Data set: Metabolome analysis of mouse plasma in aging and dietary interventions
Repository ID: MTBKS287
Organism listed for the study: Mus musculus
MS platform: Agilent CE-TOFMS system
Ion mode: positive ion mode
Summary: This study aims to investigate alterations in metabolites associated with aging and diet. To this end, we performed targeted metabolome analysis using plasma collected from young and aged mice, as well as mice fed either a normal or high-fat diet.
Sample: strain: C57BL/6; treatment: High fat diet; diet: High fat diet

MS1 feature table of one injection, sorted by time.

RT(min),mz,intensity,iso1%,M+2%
2.42,165.063,4.0e3,-,-
2.42,151.095,3.8e3,-,-
2.43,425.220,7.1e3,-,-
2.45,66.029,8.9e3,-,-
2.47,55.037,1.1e4,-,-
2.47,66.907,3.4e3,-,-
2.49,66.879,3.4e3,-,-
2.52,66.643,4.5e3,-,-
2.54,68.018,4.1e3,-,-
2.54,107.069,3.8e3,-,-
2.55,66.799,3.8e3,-,-
2.55,165.003,3.2e3,-,-
2.55,162.995,3.1e3,-,-
2.58,151.089,4.1e3,-,-
2.62,66.207,1.3e4,-,-
2.63,66.634,4.3e3,-,-
2.63,66.705,4.2e3,-,-
2.63,67.162,3.4e3,-,-
2.64,64.017,3.7e3,-,-
2.64,429.320,2.7e3,-,-
2.67,66.314,6.8e3,-,-
2.67,151.095,4.0e3,-,-
2.68,66.296,7.2e3,-,-
2.68,66.380,6.4e3,-,-
2.69,66.160,1.3e4,-,-
2.71,93.050,3.7e3,-,-
2.71,457.353,3.0e3,-,-
2.71,117.010,2.7e3,-,-
2.72,385.291,2.6e3,-,-
2.74,162.991,3.6e3,-,-
2.75,297.239,2.9e3,-,-
2.76,165.063,4.1e3,-,-
2.79,68.998,5.7e3,-,-
2.83,66.024,8.6e3,-,-
2.83,162.995,3.5e3,-,-
2.87,66.465,5.4e3,-,-
2.92,151.089,4.1e3,-,-
2.92,297.239,2.8e3,-,-
2.92,67.266,2.7e3,-,-
2.94,97.172,5.7e3,-,-
